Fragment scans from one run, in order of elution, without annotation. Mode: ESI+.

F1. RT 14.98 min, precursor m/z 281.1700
207.1669(100); 206.2538(44); 205.2441(32); 245.2918(23); 223.2850(19); 264.2432(14); 149.0706(11); 151.2004(11); 181.2099(10); 123.0797(9); 150.0505(9); 180.2116(7); 207.9984(6); 169.1945(5); 225.2384(5); 211.2625(5); 182.1051(4); 145.1733(4)

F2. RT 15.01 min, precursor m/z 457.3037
399.3707(100); 439.4506(36); 401.3237(13); 440.3499(8); 385.4568(7); 411.4393(7); 438.4657(6); 355.4137(6); 394.4074(6); 288.1177(5); 393.4553(5); 311.3607(5); 397.2701(5); 412.3907(4); 383.4126(4); 421.4638(4); 147.0801(4); 425.4360(4)

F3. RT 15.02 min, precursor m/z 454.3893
436.5322(100); 401.4893(29); 384.1451(18); 437.4829(12); 382.8599(8); 355.4317(5); 391.4595(4); 409.4515(4)

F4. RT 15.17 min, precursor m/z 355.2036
287.1811(100); 299.1885(39); 231.1646(21); 337.3210(9); 281.2702(3); 287.9497(3)

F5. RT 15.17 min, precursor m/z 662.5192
550.3943(100); 662.5197(78); 395.2632(45); 507.3883(21); 508.3955(21); 396.2711(15); 463.3256(10); 421.2791(7); 464.3294(7); 576.4550(6); 156.1383(5); 241.1405(5); 575.4515(5); 549.3868(4); 533.4028(3); 140.1069(3); 353.2654(3); 138.1276(2)

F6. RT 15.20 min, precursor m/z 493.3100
475.4656(100); 364.4163(70); 375.2677(42); 474.4792(28); 476.4201(20); 448.5066(19); 433.4442(16); 415.4077(16); 435.4802(11); 380.3986(9); 437.4215(8); 419.3281(8); 381.4217(8); 436.4197(5); 379.3479(4); 184.2167(4); 449.5048(4); 434.5200(4)

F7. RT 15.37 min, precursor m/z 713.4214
216.1535(100); 499.4319(98); 581.5526(63); 298.2413(41); 416.3218(13); 538.5715(9); 159.0790(5); 459.3939(4); 242.2912(3); 695.6276(3); 525.4608(3); 298.9004(2); 367.3430(2); 677.6704(2)

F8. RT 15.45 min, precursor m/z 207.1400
151.1722(100); 165.1906(44); 179.1566(44); 85.0939(30); 150.1480(13); 136.1347(13); 103.0109(8); 71.0883(8); 166.1316(5); 97.1073(3); 99.0575(3); 115.9705(2)

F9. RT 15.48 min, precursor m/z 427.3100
165.0909(100); 133.0859(98); 315.1800(95); 121.0648(81); 277.2163(49); 209.1170(38); 233.1897(35); 177.1119(15); 147.0804(15); 271.1534(10); 227.1277(8); 93.0698(4); 149.0961(3); 371.1593(3); 321.2411(3); 191.1075(3); 167.1063(2); 163.1114(2)

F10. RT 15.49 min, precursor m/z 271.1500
121.0648(100); 165.0908(23); 93.0700(11); 133.0859(9); 147.0803(7); 215.1430(3); 91.0543(2)

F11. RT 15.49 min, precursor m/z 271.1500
165.1515(100); 209.1721(45); 177.1613(35); 133.1052(23); 89.1096(19); 183.1646(15); 253.2529(13); 227.2198(9); 121.1094(8); 215.2444(5); 243.2960(3); 147.1635(3); 210.0360(2)

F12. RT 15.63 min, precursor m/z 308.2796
252.2749(100); 123.1412(98); 271.2439(63); 151.0997(58); 216.2003(56); 182.2027(50); 168.2042(47); 233.2968(29); 167.1125(26); 112.1332(24); 214.2566(22); 195.1331(22); 156.1021(22); 199.0952(21); 212.2397(18)

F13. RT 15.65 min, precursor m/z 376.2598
358.4218(100); 293.3267(27); 359.3874(15); 302.3549(12); 123.1447(6); 316.3309(5); 361.4479(5); 303.3705(5); 294.2870(3); 278.0650(3); 320.3525(3); 318.3692(3)

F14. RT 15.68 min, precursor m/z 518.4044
363.3657(100); 364.4073(41); 500.4770(30); 390.4406(30); 389.3996(23); 459.4344(10); 444.4806(10); 501.4791(9); 503.5518(9); 462.4439(7); 445.5161(6); 458.4763(4); 184.2037(4); 473.4387(3); 455.3748(3); 392.4377(2); 483.4851(2); 429.5128(2)

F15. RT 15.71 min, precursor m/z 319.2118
197.1901(100); 301.2793(96); 263.1831(92); 207.1591(23); 137.0957(15); 149.1731(10); 259.2947(9); 179.2180(8); 197.8885(8); 135.1063(6); 277.2886(6); 165.1964(6); 263.9745(5); 217.2542(5); 219.2581(4); 203.2589(4); 190.8534(4); 137.8643(4)

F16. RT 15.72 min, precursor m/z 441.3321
423.4136(100); 381.3782(48); 385.3802(41); 424.4858(34); 396.4532(21); 422.5184(17); 325.2650(17); 395.4152(14); 339.3221(13); 409.4474(13); 397.4449(12); 283.3338(11); 321.3977(10); 413.3231(8); 139.1745(8); 341.2685(8); 357.4084(7); 269.2870(7)

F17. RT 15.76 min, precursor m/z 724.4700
103.0391(100); 277.2162(15); 104.0424(15); 278.2194(14); 233.1899(10); 147.0653(8); 234.1932(8); 165.0908(7); 121.0648(6); 133.0859(5); 147.0804(5); 235.1177(3); 105.0432(3); 279.2231(3); 166.0943(3); 148.0685(2)

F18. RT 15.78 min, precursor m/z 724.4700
706.7231(100); 707.7062(41); 235.2888(29); 277.3004(22); 594.5622(19); 322.3839(14); 236.2708(10); 705.8890(8); 593.6575(7); 323.3813(7); 280.3231(6); 595.5194(6); 191.1806(5); 367.2693(4); 324.2858(4); 625.8811(4); 175.2213(4); 456.5106(3)

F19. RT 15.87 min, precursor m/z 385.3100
268.2619(100); 149.0600(44); 119.0486(40); 102.0913(32); 367.3349(31); 328.2345(21); 255.1521(20); 221.0522(20); 234.0441(19); 155.0978(17); 203.0592(15); 106.9129(15); 203.0666(15)

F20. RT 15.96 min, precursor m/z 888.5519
227.2715(100); 871.7969(47); 227.8979(14); 870.8623(7); 801.8135(6); 531.5538(5); 487.5500(5); 359.4276(4); 235.1849(3); 645.6654(3); 575.6398(2); 853.7423(2)

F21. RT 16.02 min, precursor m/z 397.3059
379.3814(100); 341.3528(17); 208.2414(16); 365.4266(14); 380.2985(9); 225.1548(7); 257.2961(7); 339.3894(7); 149.1020(6); 135.1457(6); 221.1753(4); 210.8941(3); 354.4296(3); 338.4208(3); 253.2826(3); 326.7531(2); 334.7109(2); 299.3192(2)

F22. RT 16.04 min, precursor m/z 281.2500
263.3235(100); 225.2594(14); 207.2392(10); 264.2355(10); 179.2198(8); 123.1499(7); 221.2705(6); 165.2126(6); 239.3031(5); 193.2442(5); 149.1544(5); 183.2200(4); 109.1486(4); 169.1842(4); 155.2039(4); 151.1510(3); 206.1340(3); 205.0800(3)

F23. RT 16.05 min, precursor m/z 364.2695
319.2801(100); 263.2010(13); 319.9314(6); 345.4101(5); 347.3944(5)

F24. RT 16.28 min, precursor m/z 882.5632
750.7878(100); 581.5981(67); 499.4957(37); 467.5407(37); 668.6379(36); 699.6390(35); 385.3989(31); 585.5811(19); 731.7024(18); 298.3361(18); 865.9104(15); 216.2234(9); 864.8546(6); 302.3513(5); 416.3775(4); 795.8207(3); 485.5168(3); 750.1460(3)

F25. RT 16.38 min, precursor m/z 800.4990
227.2599(100); 783.7030(58); 227.9788(14); 487.5819(10); 701.1802(8); 531.6530(7); 782.7006(6); 688.8097(4); 235.2789(3); 791.9071(3); 451.3983(2)

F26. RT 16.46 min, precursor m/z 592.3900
103.0390(100); 104.0423(22); 278.2191(12); 279.2229(11); 277.2166(10); 105.0430(10); 121.0647(8); 165.0911(7); 147.0657(7); 234.1925(6); 233.1890(5); 236.1216(4); 133.0861(4); 166.0947(4); 463.2503(4); 210.1219(3); 122.0686(3); 235.1201(3)

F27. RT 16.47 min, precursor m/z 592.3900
575.5726(100); 462.4217(90); 574.5917(83); 463.4019(72); 235.2258(39); 461.4601(34); 279.2877(30); 322.3766(27); 236.2171(19); 321.3339(19); 323.3600(16); 280.2499(14); 165.1188(12); 209.1432(11); 573.5989(10); 237.2062(9); 479.5675(9); 191.1799(8)

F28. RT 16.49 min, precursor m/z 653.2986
597.4721(100); 541.4150(20); 579.4333(10); 635.5200(4); 596.6137(3)

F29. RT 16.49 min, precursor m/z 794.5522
647.4280(100); 563.3698(87); 665.4379(19); 581.3810(11); 629.4171(6); 591.3638(3); 479.3118(2)

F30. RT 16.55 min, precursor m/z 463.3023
405.4070(100); 445.5041(67); 446.3254(51); 370.9559(37); 444.5120(28); 406.4188(8); 417.3930(8); 431.4275(7); 427.3962(7); 407.4521(6); 455.0417(6); 376.3826(6); 419.6629(4); 293.3112(3); 428.4876(3); 418.5005(3); 323.3474(3); 447.0761(3)

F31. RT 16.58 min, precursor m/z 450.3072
405.3537(100); 432.4651(18); 433.4281(11); 431.4853(4); 406.2941(3); 404.4076(3); 390.3978(2); 387.4648(2)

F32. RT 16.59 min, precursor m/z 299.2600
281.2852(100); 241.2318(15); 137.1265(6); 155.1728(5); 242.0705(5); 177.2238(5); 170.9838(4); 229.2880(4); 232.9799(4); 193.2328(3); 138.0400(3); 258.2845(2); 199.2055(2); 174.1958(2); 133.1674(2)

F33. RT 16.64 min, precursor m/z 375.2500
291.3054(100); 274.2408(69); 259.2391(29); 318.3164(22); 317.3487(17); 357.3935(15); 292.2646(8); 275.0246(6); 331.3509(6); 256.3171(4); 217.1733(3); 301.2746(3); 232.2666(3); 253.3041(2); 333.3877(2); 358.3460(2)

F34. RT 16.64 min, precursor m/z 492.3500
363.2741(100); 364.2772(53); 418.2220(32); 303.1814(14); 375.2516(12); 379.2676(10); 405.2509(9); 474.2822(8); 380.2743(8); 138.0492(7); 393.3216(7); 394.3257(7); 362.1597(5); 417.2182(4); 447.3454(4); 281.1943(4); 140.1430(4); 129.1275(3)

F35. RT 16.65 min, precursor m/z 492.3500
405.3468(100); 363.3730(98); 474.4264(51); 364.3538(30); 379.3810(21); 380.3986(12); 436.3375(11); 418.3297(8); 393.4856(6); 475.4788(6); 483.4695(5); 434.5114(5); 433.5325(5); 446.5485(4); 484.1646(4); 435.3901(3); 429.5091(3); 432.5271(3)

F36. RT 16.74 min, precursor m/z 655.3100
599.2527(100); 543.1903(87); 655.3129(49); 369.1828(38); 313.1202(21); 598.2405(17); 487.1283(9); 542.1782(9); 283.1093(8); 181.0260(7); 597.2362(3); 541.1755(3); 580.2294(3); 165.0910(2); 231.0778(2); 227.0468(2)

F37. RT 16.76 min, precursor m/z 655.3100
599.4703(100); 598.5048(14); 543.3740(9); 542.4112(2)

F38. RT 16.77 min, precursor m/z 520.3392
502.5264(100); 184.1285(81); 405.3977(23); 503.5052(7); 184.8292(6); 407.4760(3); 457.5542(2)

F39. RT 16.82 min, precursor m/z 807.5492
647.4278(100); 563.3694(31); 665.4375(27); 731.4844(17); 749.4954(11); 581.3810(6); 591.3641(6); 675.4239(4); 629.4182(3); 545.3587(2)

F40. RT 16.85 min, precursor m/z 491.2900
473.4127(100); 417.3499(25); 435.3493(21); 455.4380(8); 363.3609(5); 419.2633(4); 474.3688(3)

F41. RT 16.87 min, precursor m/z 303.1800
247.0541(100); 285.3070(63); 190.8235(33); 257.2979(32); 219.2619(30); 233.2671(10); 220.2466(9); 149.1725(6); 189.2122(6); 203.2534(5); 275.2938(5); 181.1646(4); 258.2314(4); 215.1892(4); 267.3098(3); 286.1260(3); 201.1811(3); 247.7383(3)

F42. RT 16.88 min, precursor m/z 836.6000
647.4277(100); 563.3696(39); 665.4371(23); 749.4960(15); 361.2501(15); 731.4845(14); 207.9977(9); 133.0859(5); 581.3800(5); 343.2402(4); 307.2630(4); 629.4175(4); 325.2741(4); 591.3627(3); 675.4204(3); 651.5341(2)

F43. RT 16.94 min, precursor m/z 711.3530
693.7122(100); 581.7054(71); 692.9376(51); 653.6722(48); 703.2323(42); 694.6144(37); 582.6287(33); 679.6627(32); 651.7201(30); 702.3936(27); 675.5688(22); 599.5605(17); 626.4814(16); 635.7273(14); 678.7834(13); 563.7154(11); 650.5470(11); 598.6367(11)

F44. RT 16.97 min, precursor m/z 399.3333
341.3848(100); 299.2777(74); 381.4121(25); 199.1538(10); 339.4088(6); 343.3597(5); 353.3728(5); 342.2953(5); 382.4732(4); 355.4274(3); 273.1983(3)

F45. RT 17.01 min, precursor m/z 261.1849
163.1277(100); 149.1882(88); 135.1067(50); 139.1395(19); 163.8395(12); 244.1900(9); 191.8736(5); 206.1017(5); 113.1329(4); 149.9828(3); 58.0039(3); 178.8835(3); 119.0188(2)

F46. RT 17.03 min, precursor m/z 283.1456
265.3032(100); 227.1645(58); 151.1400(16); 141.1476(14); 266.2001(11); 123.1496(10); 177.2053(8); 237.2837(6); 109.1128(6); 223.2718(6); 199.2083(4); 181.1418(4); 153.1722(4); 205.2538(4); 155.2026(3); 171.1875(3); 135.1668(3); 167.1799(3)

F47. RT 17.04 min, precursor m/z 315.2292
245.2787(100); 259.2731(54); 257.2966(39); 271.1996(29); 241.2581(19); 150.1671(17); 283.3514(16); 243.1850(14); 151.1525(12); 244.2167(11); 274.0807(11); 213.2152(10); 159.1674(10); 199.1884(9); 201.2282(9); 271.8121(8); 225.1664(8); 185.2264(7)

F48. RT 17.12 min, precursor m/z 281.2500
263.3154(100); 223.2585(9); 264.2630(8); 207.2090(4); 155.1497(3); 109.1141(3); 137.0547(3); 165.1905(3); 225.2161(3); 179.1507(3); 246.2910(2); 205.2564(2); 139.1243(2); 121.1021(2); 239.2883(2); 153.1699(2)

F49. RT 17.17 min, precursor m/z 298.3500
281.3350(100); 282.0471(9); 225.2823(4); 199.1675(4); 271.2310(3)

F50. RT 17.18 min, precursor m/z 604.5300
492.5629(100); 465.5605(18); 380.4324(13); 587.5858(10); 353.3992(6); 491.6991(5); 493.2043(5); 586.6157(3); 511.5062(2)

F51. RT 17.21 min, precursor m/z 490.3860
490.3856(100); 378.2606(12); 377.2537(9); 335.2555(4); 223.1297(1); 136.0523(1); 140.1069(1); 361.2714(1); 156.1385(1); 249.1457(1); 140.1432(1); 472.3518(1)

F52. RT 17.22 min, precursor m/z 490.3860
378.3807(100); 377.4031(49); 335.3864(23); 472.5208(21); 473.4524(6); 223.2082(5); 379.0257(5); 361.4074(5); 430.4571(3); 336.3623(3); 474.4973(3); 434.4192(2); 445.4585(2); 362.3466(2)

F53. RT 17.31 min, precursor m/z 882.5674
581.6062(100); 782.7363(48); 467.5164(33); 499.4856(22); 668.6824(22); 750.7812(21); 298.3595(19); 184.2204(6); 585.5607(5); 865.8246(5); 742.6669(4); 864.8837(3); 216.2126(3); 416.4950(2)

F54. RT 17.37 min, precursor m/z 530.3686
373.2729(100); 485.5839(97); 404.4041(44); 471.4011(37); 512.6132(27); 359.3944(21); 484.8837(17); 513.4178(16); 467.4863(15); 336.3939(15); 486.5587(15); 403.4131(15); 442.4496(12); 209.1813(11); 235.1773(11); 375.4324(10); 511.8018(10); 472.4505(9)

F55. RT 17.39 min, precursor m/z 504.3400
374.2920(100); 375.2829(49); 373.2929(46); 486.4192(38); 487.4202(25); 235.1491(7); 209.1378(7); 236.1810(5); 322.3244(5); 210.1753(4); 278.2552(3); 445.3579(3); 279.2328(3); 277.2751(3); 485.2956(3); 165.2041(2); 103.0630(2); 280.2227(2)

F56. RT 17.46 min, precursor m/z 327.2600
169.1933(100); 309.3179(12); 214.2565(11); 151.1717(5); 205.1707(5); 267.2402(3); 271.2371(2); 225.2632(2); 251.0897(2); 94.0717(2)

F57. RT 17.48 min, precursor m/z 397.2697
379.3769(100); 275.2435(39); 271.2016(27); 341.2742(24); 337.3448(21); 361.3230(13); 231.2055(12); 323.3117(11); 149.0912(8); 219.1783(8); 380.4606(7); 369.4249(5); 365.2957(5); 339.3789(4); 309.3351(4); 253.2920(4); 259.2391(4); 355.3434(4)

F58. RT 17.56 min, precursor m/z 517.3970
431.3366(100); 517.3972(91); 487.3989(11); 363.2742(10); 461.3347(9); 388.2820(8); 444.3439(3); 364.2822(3); 390.2974(3); 362.2670(3); 458.2355(2)

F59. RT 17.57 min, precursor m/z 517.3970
487.5901(100); 461.4769(54); 364.4478(50); 499.5609(18); 362.4464(13); 390.4790(12); 363.4200(8); 444.5206(7); 500.5731(6); 360.4035(4); 488.5430(4); 459.5208(3); 462.1769(3); 457.4005(3); 395.4719(3); 441.4406(2); 378.4408(2); 365.3047(2)

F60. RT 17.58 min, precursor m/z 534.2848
105.0699(100); 249.1120(26); 119.0491(15); 195.0026(6); 121.0648(4); 111.0441(3); 431.3723(3); 129.0546(3); 390.3344(2); 369.1693(2)

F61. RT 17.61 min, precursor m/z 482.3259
464.4813(100); 465.4156(50); 184.1290(20); 195.1825(13); 437.4682(8); 104.1389(7); 419.4734(4); 466.0995(3); 369.3711(2); 447.5299(2)

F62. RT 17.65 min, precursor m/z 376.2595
358.4165(100); 293.2845(34); 302.3222(20); 359.4237(17); 258.3228(9); 332.3925(6); 318.3406(6); 254.2763(6); 320.3997(5); 348.3864(5); 341.3089(5); 291.2929(5); 340.4217(5); 264.2622(4); 322.3682(4); 250.2748(4); 209.2537(4); 149.0139(4)

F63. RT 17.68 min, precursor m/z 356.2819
338.4112(100); 339.4145(56); 269.1467(28); 300.3286(23); 227.2889(11); 256.0285(9); 297.2487(5); 271.3215(4); 314.3479(4); 185.2379(3); 234.2013(3); 301.3673(3); 200.2362(3); 137.1433(2); 230.2177(2)

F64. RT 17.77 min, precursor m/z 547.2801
461.3830(100); 349.2585(49); 435.3188(22); 393.3214(11); 133.0859(10); 103.0391(6); 121.0648(4); 165.0906(4); 291.2315(4); 444.3817(4); 459.2492(3); 434.3739(3); 474.3904(3); 292.2346(3); 247.2059(3); 281.1959(2); 177.1123(2); 379.2558(2)

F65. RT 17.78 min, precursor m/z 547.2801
529.6155(100); 435.5061(69); 530.5958(68); 517.6695(9); 528.7072(8); 434.6651(7); 491.5423(6); 436.1190(5); 441.4234(5); 417.4492(4); 405.4883(4); 459.4227(3); 489.3245(3); 403.4330(3); 442.4724(3)

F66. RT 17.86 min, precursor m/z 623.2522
567.1905(100); 623.2528(44); 393.0864(30); 449.1492(16); 525.1804(15); 255.0781(14); 175.1118(13); 369.1828(11); 313.1202(9); 581.2421(9); 435.0966(5); 511.1266(5); 337.0241(3); 260.9919(2)

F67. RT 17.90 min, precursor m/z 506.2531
489.4381(100); 488.5302(55); 419.2732(32); 394.3991(12); 461.4379(9); 448.5231(9); 470.5159(8); 227.2260(7); 497.4201(6); 474.4850(5); 421.4606(5); 393.3952(5); 471.4434(5); 498.0847(4); 460.4650(4); 490.5397(3); 255.2348(3); 450.5504(3)

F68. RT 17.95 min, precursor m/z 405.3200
251.2925(100); 387.4404(71); 390.4403(32); 331.3129(21); 303.3604(20); 388.4467(20); 389.3986(13); 279.2799(11); 349.3408(9); 369.4342(8); 345.3708(5); 123.1491(5); 252.1493(5); 283.3307(5); 249.2579(4); 373.4214(4); 362.4157(3); 307.3572(3)

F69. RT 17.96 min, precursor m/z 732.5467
133.0860(100); 184.0733(70); 177.1120(29); 117.0911(16); 97.1013(6); 131.0704(6); 111.1169(4); 257.2477(3); 175.0967(3); 113.1326(3); 99.1170(2); 169.1955(2); 221.1380(2); 135.1017(2)

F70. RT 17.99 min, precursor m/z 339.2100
283.2761(100); 283.8788(16)

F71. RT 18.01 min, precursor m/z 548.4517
548.4521(100); 436.3274(14); 394.3278(9); 437.3318(8); 393.3213(7); 281.1957(4); 395.3329(2); 282.2016(2); 184.0735(1); 457.2037(1); 475.2151(1); 419.3352(1); 138.1281(1); 307.2105(1); 420.3424(1)

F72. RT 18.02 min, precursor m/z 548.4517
436.4548(100); 437.4502(44); 540.6923(35); 394.4317(20); 393.4529(19); 281.2584(11); 531.5797(5); 255.2935(4); 282.2786(4); 395.4367(3); 532.5145(2); 256.3186(2)

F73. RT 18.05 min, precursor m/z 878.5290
843.6050(100); 271.0667(65); 861.8029(28); 801.7372(13); 385.3483(10); 860.7229(10); 842.0222(8); 498.8960(8); 613.6615(8); 384.6645(7); 791.8872(6); 229.2416(6); 693.8624(6); 457.4688(5); 403.3939(5); 573.4822(5); 765.9044(4); 685.7206(4)

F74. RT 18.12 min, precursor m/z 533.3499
195.0028(100); 339.2895(52); 176.9923(42); 441.2380(22); 515.2737(13); 269.0400(12); 199.1327(9); 379.2814(9); 459.2490(8); 184.0733(8); 184.1322(5); 133.0861(4); 255.2314(4); 185.1363(4); 123.1171(3); 195.0364(3); 376.2561(3); 109.1016(3)

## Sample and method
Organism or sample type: Homo sapiens
Mass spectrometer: LTQ Orbitrap Velos
Preparation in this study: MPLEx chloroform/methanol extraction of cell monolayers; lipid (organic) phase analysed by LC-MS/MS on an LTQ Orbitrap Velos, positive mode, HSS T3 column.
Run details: time: 48 h; treatment: icMERS-CoV infection; material: primary human airway epithelial cells; method: lipidomics LC-MS/MS positive mode, HSS T3 column, LTQ Orbitrap Velos
Dataset: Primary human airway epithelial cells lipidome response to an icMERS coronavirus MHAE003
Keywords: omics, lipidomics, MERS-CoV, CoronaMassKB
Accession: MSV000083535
